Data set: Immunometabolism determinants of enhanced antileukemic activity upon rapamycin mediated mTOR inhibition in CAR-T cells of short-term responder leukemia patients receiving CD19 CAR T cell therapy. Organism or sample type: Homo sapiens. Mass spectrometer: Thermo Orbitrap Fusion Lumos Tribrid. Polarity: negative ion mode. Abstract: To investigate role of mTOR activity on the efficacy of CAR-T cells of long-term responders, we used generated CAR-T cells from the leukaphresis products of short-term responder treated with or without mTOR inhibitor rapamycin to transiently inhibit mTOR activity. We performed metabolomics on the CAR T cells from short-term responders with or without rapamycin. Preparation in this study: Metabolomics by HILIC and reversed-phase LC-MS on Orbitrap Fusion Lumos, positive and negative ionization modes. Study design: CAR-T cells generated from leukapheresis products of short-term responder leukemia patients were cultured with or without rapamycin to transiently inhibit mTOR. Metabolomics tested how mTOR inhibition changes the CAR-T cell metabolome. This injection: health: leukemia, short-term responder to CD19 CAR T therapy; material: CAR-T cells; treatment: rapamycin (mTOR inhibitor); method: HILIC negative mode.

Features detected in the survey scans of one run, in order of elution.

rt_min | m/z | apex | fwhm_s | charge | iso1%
1.26 | 100.937 | 8.7e4 | 4 | - | -
1.26 | 329.249 | 4.8e4 | 4 | - | -
1.27 | 154.099 | 3.0e5 | 11 | - | -
1.27 | 123.902 | 2.6e5 | 11 | - | -
1.27 | 271.963 | 1.9e5 | 8 | - | -
1.27 | 125.900 | 1.1e5 | 6 | - | -
1.27 | 149.945 | 7.5e4 | 13 | - | -
1.27 | 272.969 | 6.9e4 | 8 | - | -
1.28 | 113.926 | 1.3e5 | 9 | - | -
1.28 | 135.895 | 7.7e4 | 8 | - | -
1.28 | 117.919 | 6.3e4 | 9 | - | -
1.29 | 259.999 | 2.3e5 | 9 | - | -
1.29 | 369.997 | 6.6e4 | 23 | - | -
1.29 | 194.130 | 5.6e4 | 11 | - | -
1.29 | 103.957 | 5.3e4 | 13 | - | -
1.30 | 131.944 | 5.1e5 | 10 | 1 | 8
1.30 | 290.969 | 4.0e5 | 9 | 1 | 15
1.30 | 94.981 | 3.2e5 | 4 | - | -
1.30 | 116.921 | 2.6e5 | 10 | - | -
1.30 | 128.950 | 2.2e5 | 10 | - | -
1.30 | 136.892 | 1.8e5 | 8 | - | -
1.30 | 687.545 | 9.1e4 | 4 | 1 | 41
1.30 | 737.537 | 5.7e4 | 2 | - | -
1.30 | 197.093 | 4.9e4 | 11 | - | -
1.31 | 263.950 | 3.4e5 | 21 | 1 | 13
1.31 | 98.939 | 2.6e5 | 10 | - | -
1.31 | 102.932 | 1.6e5 | 9 | - | -
1.31 | 327.233 | 7.2e4 | 6 | - | -
1.31 | 759.568 | 4.4e4 | 4 | - | -
1.31 | 747.567 | 4.3e4 | 3 | - | -
1.32 | 341.966 | 4.7e5 | 10 | 1 | 18
1.32 | 122.084 | 5.5e4 | 23 | - | -
1.32 | 197.004 | 4.7e4 | 5 | - | -
1.32 | 212.911 | 4.3e4 | 3 | - | -
1.32 | 78.959 | 4.2e4 | 13 | - | -
1.33 | 126.953 | 8.2e4 | 7 | - | -
1.33 | 121.014 | 6.3e4 | 19 | - | -
1.34 | 169.017 | 1.9e5 | 11 | - | -
1.34 | 269.085 | 5.5e4 | 4 | - | -
1.34 | 221.801 | 5.2e4 | 9 | - | -
1.34 | 225.796 | 4.5e4 | 12 | - | -
1.35 | 265.947 | 1.2e5 | 19 | - | -
1.35 | 76.970 | 1.1e5 | 20 | - | -
1.35 | 128.035 | 5.8e4 | 26 | - | -
1.35 | 407.187 | 4.7e4 | 2 | - | -
1.35 | 213.023 | 4.3e4 | 5 | - | -
1.36 | 94.981 | 4.5e5 | 4 | - | -
1.36 | 263.940 | 3.5e5 | 18 | 1 | 16
1.36 | 172.958 | 2.6e5 | 16 | - | -
1.36 | 241.996 | 2.5e5 | 8 | - | -
1.36 | 248.080 | 1.8e5 | 6 | 2 | 25
1.36 | 288.009 | 1.5e5 | 13 | - | -
1.36 | 242.995 | 1.1e5 | 7 | - | -
1.36 | 108.996 | 8.2e4 | 9 | - | -
1.36 | 417.211 | 7.9e4 | 7 | - | -
1.36 | 305.987 | 5.2e4 | 16 | - | -
1.36 | 268.130 | 4.1e4 | 10 | - | -
1.37 | 196.994 | 1.7e5 | 18 | - | -
1.37 | 156.001 | 1.2e5 | 20 | - | -
1.37 | 156.998 | 8.0e4 | 21 | - | -
1.37 | 393.172 | 5.4e4 | 4 | - | -
1.37 | 485.000 | 4.9e4 | 10 | - | -
1.38 | 255.070 | 9.5e4 | 6 | - | -
1.38 | 129.031 | 9.3e4 | 72 | - | -
1.38 | 110.976 | 8.0e4 | 9 | - | -
1.38 | 183.012 | 7.4e4 | 5 | - | -
1.38 | 786.509 | 7.4e4 | 7 | 1 | 45
1.39 | 113.989 | 4.8e5 | 19 | - | -
1.39 | 199.007 | 4.1e5 | 8 | 1 | 11
1.39 | 114.936 | 1.3e5 | 8 | - | -
1.39 | 214.988 | 5.6e4 | 12 | - | -
1.39 | 762.509 | 5.4e4 | 5 | - | -
1.39 | 712.493 | 4.5e4 | 6 | - | -
1.40 | 242.013 | 1.5e5 | 5 | - | -
1.40 | 112.989 | 1.2e5 | 7 | - | -
1.40 | 337.184 | 6.0e4 | 6 | - | -
1.40 | 249.080 | 5.0e4 | 6 | - | -
1.40 | 96.009 | 4.2e4 | 13 | - | -
1.41 | 236.096 | 2.7e5 | 5 | - | -
1.41 | 641.574 | 5.9e4 | 10 | - | -
1.41 | 120.020 | 5.8e4 | 20 | - | -
1.42 | 283.228 | 1.9e5 | 7 | - | -
1.42 | 283.138 | 7.9e4 | 4 | - | -
1.42 | 242.498 | 6.5e4 | 6 | - | -
1.42 | 353.179 | 5.8e4 | 5 | - | -
1.42 | 172.106 | 5.2e4 | 8 | - | -
1.42 | 207.012 | 4.2e4 | 12 | - | -
1.43 | 185.028 | 1.1e5 | 10 | - | -
1.43 | 323.169 | 1.1e5 | 9 | - | -
1.43 | 255.088 | 9.2e4 | 6 | - | -
1.43 | 237.080 | 7.8e4 | 12 | - | -
1.43 | 613.542 | 6.4e4 | 15 | - | -
1.43 | 244.976 | 6.1e4 | 15 | - | -
1.43 | 79.957 | 4.7e4 | 10 | - | -
1.43 | 127.077 | 4.2e4 | 7 | - | -
1.44 | 491.359 | 2.8e5 | 8 | 1 | 33
1.44 | 227.038 | 1.4e5 | 6 | - | -
1.44 | 337.236 | 1.2e5 | 16 | - | -
1.44 | 339.164 | 1.1e5 | 6 | - | -
1.44 | 295.228 | 7.6e4 | 14 | - | -
1.44 | 279.233 | 5.5e4 | 22 | - | -
1.44 | 213.077 | 4.6e4 | 13 | - | -
1.45 | 188.986 | 4.4e4 | 3 | - | -
1.46 | 146.966 | 9.7e4 | 4 | - | -
1.46 | 161.914 | 7.8e4 | 6 | - | -
1.46 | 201.150 | 5.5e4 | 6 | - | -
1.46 | 295.085 | 4.4e4 | 6 | - | -
1.47 | 255.197 | 3.7e5 | 6 | 1 | 19
1.47 | 160.937 | 1.7e5 | 9 | - | -
1.47 | 180.034 | 1.1e5 | 10 | - | -
1.47 | 276.070 | 8.2e4 | 5 | - | -
1.47 | 158.933 | 4.8e4 | 6 | - | -
1.47 | 222.077 | 4.6e4 | 103 | - | -
1.48 | 112.990 | 2.2e5 | 12 | - | -
1.48 | 171.012 | 1.3e5 | 5 | - | -
1.48 | 325.148 | 1.3e5 | 9 | - | -
1.48 | 116.933 | 1.1e5 | 6 | - | -
1.48 | 309.153 | 8.0e4 | 9 | - | -
1.48 | 223.798 | 7.9e4 | 19 | - | -
1.48 | 143.991 | 5.7e4 | 12 | - | -
1.48 | 137.028 | 5.1e4 | 17 | - | -
1.48 | 253.181 | 5.0e4 | 9 | - | -
1.48 | 653.302 | 4.7e4 | 6 | - | -
1.48 | 293.003 | 4.2e4 | 12 | - | -
1.49 | 241.181 | 3.7e5 | 5 | 1 | 14
1.49 | 157.123 | 1.4e5 | 12 | - | -
1.49 | 98.949 | 6.5e4 | 22 | - | -
1.49 | 267.197 | 5.6e4 | 9 | - | -
1.49 | 144.992 | 4.4e4 | 6 | - | -
1.49 | 116.972 | 4.3e4 | 11 | - | -
1.49 | 257.176 | 2.5e5 | 5 | - | -
1.49 | 226.145 | 1.4e5 | 9 | - | -
1.49 | 311.132 | 9.4e4 | 9 | - | -
1.49 | 122.976 | 8.8e4 | 11 | - | -
1.49 | 313.275 | 8.4e4 | 6 | - | -
1.49 | 96.960 | 5.1e4 | 10 | - | -
1.49 | 339.291 | 5.0e4 | 20 | - | -
1.49 | 463.328 | 4.3e4 | 10 | - | -
1.49 | 325.238 | 4.2e4 | 7 | - | -
1.50 | 227.165 | 4.1e5 | 6 | 1 | 16
1.50 | 232.925 | 1.4e5 | 15 | - | -
1.50 | 405.268 | 9.3e4 | 13 | - | -
1.50 | 323.961 | 8.1e4 | 19 | - | -
1.50 | 239.067 | 6.9e4 | 47 | - | -
1.50 | 221.031 | 6.8e4 | 17 | - | -
1.50 | 411.239 | 5.7e4 | 10 | - | -
1.50 | 249.032 | 4.8e4 | 3 | - | -
1.50 | 298.138 | 4.3e4 | 9 | - | -
1.50 | 239.165 | 4.2e4 | 6 | - | -
1.50 | 166.015 | 4.2e4 | 10 | - | -
1.51 | 120.017 | 7.6e4 | 19 | - | -
1.51 | 160.062 | 5.9e4 | 13 | - | -
1.51 | 180.042 | 5.6e4 | 21 | - | -
1.51 | 186.114 | 4.4e4 | 13 | - | -
1.52 | 242.176 | 4.9e5 | 9 | 1 | 17
1.52 | 213.023 | 3.0e5 | 7 | - | -
1.52 | 285.244 | 2.5e5 | 7 | 1 | 20
1.52 | 288.988 | 2.0e5 | 4 | - | -
1.52 | 365.267 | 1.8e5 | 16 | - | -
1.52 | 116.010 | 1.5e5 | 19 | - | -
1.52 | 182.985 | 1.4e5 | 4 | - | -
1.52 | 112.982 | 1.2e5 | 7 | - | -
1.52 | 452.411 | 1.0e5 | 8 | - | -
1.52 | 256.961 | 8.8e4 | 15 | - | -
1.52 | 121.078 | 4.9e4 | 20 | - | -
1.52 | 196.025 | 4.8e4 | 3 | - | -
1.52 | 130.957 | 4.8e4 | 10 | - | -
1.52 | 325.311 | 4.7e4 | 14 | - | -
1.52 | 144.067 | 4.2e4 | 18 | - | -
1.52 | 124.991 | 4.1e4 | 4 | - | -
1.53 | 287.979 | 3.1e5 | 27 | 1 | 20
1.53 | 249.150 | 2.1e5 | 5 | - | -
1.53 | 287.969 | 1.1e5 | 8 | - | -
1.53 | 71.999 | 8.8e4 | 187 | - | -
1.53 | 116.924 | 7.3e4 | 8 | - | -
1.53 | 173.004 | 7.0e4 | 17 | - | -
1.53 | 173.046 | 6.8e4 | 23 | - | -
1.53 | 88.988 | 6.1e4 | 21 | - | -
1.53 | 424.380 | 6.0e4 | 4 | - | -
1.53 | 167.071 | 4.5e4 | 17 | - | -
1.54 | 94.981 | 4.9e5 | 14 | - | -
1.54 | 288.009 | 1.8e5 | 12 | 1 | 27
1.54 | 288.024 | 7.6e4 | 52 | - | -
1.54 | 329.233 | 6.0e4 | 6 | - | -
1.54 | 246.984 | 5.3e4 | 38 | - | -
1.54 | 333.111 | 5.2e4 | 5 | - | -
1.54 | 266.151 | 4.7e4 | 7 | - | -
1.55 | 147.947 | 1.2e5 | 6 | - | -
1.55 | 112.015 | 1.1e5 | 20 | - | -
1.55 | 367.358 | 1.0e5 | 19 | - | -
1.55 | 403.288 | 6.0e4 | 3 | - | -
1.55 | 204.973 | 5.8e4 | 10 | - | -
1.55 | 112.004 | 5.6e4 | 24 | - | -
1.55 | 421.299 | 4.3e4 | 7 | - | -
1.55 | 99.020 | 4.2e4 | 4 | - | -
1.56 | 118.927 | 4.1e5 | 8 | - | -
1.56 | 241.996 | 3.2e5 | 5 | - | -
1.56 | 114.936 | 3.0e5 | 4 | - | -
1.56 | 112.990 | 2.2e5 | 9 | - | -
1.56 | 113.994 | 1.7e5 | 99 | - | -
